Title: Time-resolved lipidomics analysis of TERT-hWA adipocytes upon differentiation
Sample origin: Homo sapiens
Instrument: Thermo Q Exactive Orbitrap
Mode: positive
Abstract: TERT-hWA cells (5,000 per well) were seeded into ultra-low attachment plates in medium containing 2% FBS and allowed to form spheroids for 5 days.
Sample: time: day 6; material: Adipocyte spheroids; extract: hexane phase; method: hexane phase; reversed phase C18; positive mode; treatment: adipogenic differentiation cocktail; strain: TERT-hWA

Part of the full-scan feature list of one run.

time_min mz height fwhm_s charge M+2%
0.99 344.243 6.3e4 32 - -
0.99 362.217 6.2e4 30 - -
0.99 346.259 6.2e4 35 - -
0.99 350.218 5.7e4 14 - -
0.99 376.234 5.7e4 27 - -
0.99 364.234 4.4e4 46 - -
0.99 406.244 3.5e4 46 - -
0.99 361.235 2.6e4 16 - -
0.99 348.202 2.5e4 16 - -
1.04 266.233 2.6e5 14 - -
1.04 387.193 2.5e5 14 - -
1.04 331.002 2.4e5 11 - -
1.04 498.395 2.1e5 8 - -
1.04 271.189 2.0e5 14 - -
1.04 360.088 1.7e5 11 - -
1.04 358.222 1.6e5 11 - -
1.04 332.280 1.2e5 11 - -
1.04 256.191 1.0e5 14 - -
1.04 288.254 1.0e5 11 - -
1.04 295.154 9.3e4 11 - -
1.04 302.233 8.5e4 38 - -
1.04 290.284 8.4e4 8 - -
1.04 311.186 8.0e4 19 - -
1.04 330.264 7.4e4 35 - -
1.04 284.222 6.2e4 14 - -
1.04 255.196 5.8e4 32 - -
1.04 268.155 5.4e4 27 - -
1.04 674.507 5.3e4 11 - -
1.04 374.291 4.7e4 11 - -
1.04 360.238 4.4e4 24 - -
1.04 342.264 4.2e4 27 - -
1.04 316.285 3.8e4 145 - -
1.04 416.266 3.8e4 24 - -
1.04 352.233 3.4e4 43 - -
1.04 453.398 2.8e4 32 - -
1.04 336.202 2.7e4 19 - -
1.08 323.147 2.4e5 11 - -
1.08 346.223 2.2e5 14 - -
1.08 398.752 9.5e4 43 - -
1.08 332.207 6.1e4 43 - -
1.08 297.169 6.0e4 24 - -
1.08 281.138 5.4e4 21 - -
1.08 308.763 5.2e4 19 - -
1.08 322.738 5.0e4 21 - -
1.08 574.626 4.5e4 27 - -
1.08 426.677 4.3e4 19 - -
1.08 306.766 4.0e4 19 - -
1.08 370.741 3.5e4 30 - -
1.08 480.728 3.2e4 78 - -
1.08 484.636 3.0e4 16 - -
1.08 261.243 3.0e4 11 - -
1.08 500.609 2.7e4 19 - -
1.08 318.774 2.7e4 21 - -
1.08 444.647 2.7e4 16 - -
1.13 340.794 1.2e5 51 - -
1.13 324.735 7.9e4 24 - -
1.13 382.694 7.1e4 16 - -
1.13 514.670 6.7e4 27 - -
1.13 454.714 5.9e4 35 - -
1.13 326.732 5.4e4 21 - -
1.13 442.650 4.8e4 19 - -
1.13 440.653 4.8e4 19 - -
1.13 283.144 4.5e4 11 - -
1.13 342.790 4.2e4 38 - -
1.13 380.697 3.9e4 24 - -
1.13 424.680 3.8e4 21 - -
1.13 466.667 3.7e4 35 - -
1.13 752.711 3.2e4 11 - -
1.13 512.673 3.2e4 30 - -
1.13 310.760 3.1e4 16 - -
1.13 366.721 2.9e4 19 - -
1.13 291.831 2.5e4 16 - -
1.13 426.781 2.5e4 30 - -
1.13 576.622 2.3e4 14 - -
1.13 556.570 2.3e4 11 - -
1.18 338.797 1.2e5 59 - -
1.18 314.780 1.2e5 27 - -
1.18 286.202 1.2e5 32 - -
1.18 274.202 1.2e5 35 - -
1.18 456.711 9.8e4 38 - -
1.18 254.824 8.3e4 35 - -
1.18 316.777 7.8e4 30 - -
1.18 312.783 7.5e4 30 - -
1.18 396.755 7.3e4 41 - -
1.18 458.708 6.9e4 35 - -
1.18 258.818 5.4e4 32 3 -
1.18 516.667 5.3e4 30 - -
1.18 384.691 5.1e4 21 - -
1.18 326.233 4.6e4 67 - -
1.18 400.749 4.5e4 40 - -
1.18 572.629 3.9e4 32 - -
1.18 408.708 3.9e4 38 - -
1.18 353.194 3.5e4 14 - -
1.18 468.664 2.8e4 30 - -
1.18 524.626 2.8e4 27 - -
1.18 386.688 2.6e4 16 - -
1.18 542.595 2.5e4 13 - -
1.18 526.622 2.3e4 19 - -
1.18 284.831 2.0e4 16 - -
1.18 258.243 1.8e4 11 - -
1.22 342.228 2.4e5 11 - -
1.22 369.191 2.0e5 8 - -
1.22 280.838 1.7e5 102 - -
1.22 269.175 1.3e5 14 - -
1.22 314.233 1.3e5 24 - -
1.22 376.270 1.1e5 19 - -
1.22 256.821 1.0e5 35 - -
1.22 321.243 9.3e4 22 - -
1.22 400.270 8.4e4 24 2 -
1.22 279.196 6.4e4 22 - -
1.22 372.738 5.7e4 32 - -
1.22 374.735 4.7e4 32 - -
1.22 424.766 3.6e4 105 - -
1.22 406.711 3.2e4 24 - -
1.22 348.752 3.1e4 48 - -
1.22 434.691 2.6e4 19 - -
1.22 464.670 2.6e4 30 - -
1.22 584.581 2.1e4 19 - -
1.22 518.665 1.9e4 19 - -
1.27 370.259 1.3e5 21 - -
1.27 282.835 1.2e5 94 - -
1.27 316.249 9.0e4 40 - -
1.27 307.248 9.0e4 16 - -
1.27 324.275 8.9e4 19 - -
1.27 372.275 7.2e4 16 - -
1.27 315.136 7.0e4 19 - -
1.27 276.217 5.6e4 16 - -
1.27 430.697 5.0e4 35 - -
1.27 432.694 5.0e4 30 - -
1.27 732.548 3.2e4 16 - -
1.27 350.749 3.0e4 51 - -
1.27 428.700 2.3e4 30 - -
1.27 488.656 2.3e4 16 - -
1.27 387.155 1.9e4 13 - -
1.31 300.217 2.6e5 11 - -
1.31 306.264 1.7e5 8 - -
1.31 283.191 1.4e5 11 - -
1.31 328.248 1.3e5 13 - -
1.31 325.201 1.1e5 32 - -
1.31 251.128 8.2e4 11 - -
1.31 402.286 5.7e4 16 - -
1.31 422.770 5.5e4 116 - -
1.31 482.725 3.7e4 54 - -
1.31 358.260 3.2e4 16 - -
1.31 257.100 2.8e4 22 - -
1.31 284.850 2.8e4 110 - -
1.31 271.170 2.3e4 19 - -
1.31 490.653 2.3e4 21 - -
1.31 290.135 2.3e4 32 - -
1.31 432.725 2.0e4 48 - -
1.31 416.374 1.8e4 32 - -
1.35 382.317 2.4e5 8 - -
1.35 372.136 2.2e5 578 1 -
1.35 253.180 1.8e5 13 - -
1.35 316.212 8.7e4 22 - -
1.35 414.285 7.2e4 16 - -
1.35 299.176 6.8e4 13 - -
1.35 368.243 5.8e4 11 - -
1.35 265.180 5.1e4 19 - -
1.35 565.354 4.2e4 11 - -
1.35 323.186 3.6e4 13 - -
1.35 426.801 3.0e4 123 - -
1.35 292.791 2.7e4 62 - -
1.35 790.589 2.5e4 11 - -
1.35 352.784 2.1e4 38 - -
1.40 356.243 2.5e5 13 - -
1.40 323.222 2.3e5 11 - -
1.40 368.280 1.7e5 11 - -
1.40 320.243 6.3e4 16 - -
1.40 543.341 5.6e4 11 - -
1.40 521.328 5.4e4 13 - -
1.40 290.794 4.4e4 62 - -
1.40 324.808 3.9e4 57 - -
1.40 292.150 2.3e4 35 - -
1.44 370.202 1.8e5 16 1 -
1.44 325.144 1.6e5 11 - -
1.44 262.888 1.5e5 169 - -
1.44 334.223 1.1e5 13 - -
1.44 364.811 8.4e4 193 - -
1.44 304.300 6.2e4 13 - -
1.44 499.315 5.2e4 13 - -
1.44 362.254 4.6e4 22 - -
1.44 280.248 4.0e4 16 - -
1.44 273.861 4.0e4 89 - -
1.44 287.200 3.4e4 27 - -
1.44 342.170 3.0e4 13 - -
1.44 892.543 2.9e4 11 - -
1.44 364.306 2.7e4 64 - -
1.44 382.768 2.5e4 40 - -
1.44 358.781 2.2e4 48 - -
1.44 410.781 1.7e4 24 - -
1.44 306.228 1.6e4 30 - -
1.49 498.395 1.5e5 13 1 -
1.49 350.269 1.4e5 14 - -
1.49 378.301 1.3e5 11 - -
1.49 308.222 1.1e5 11 - -
1.49 364.285 1.0e5 11 - -
1.49 406.784 5.4e4 161 - -
1.49 264.853 2.4e4 32 - -
1.49 268.865 2.3e4 40 - -
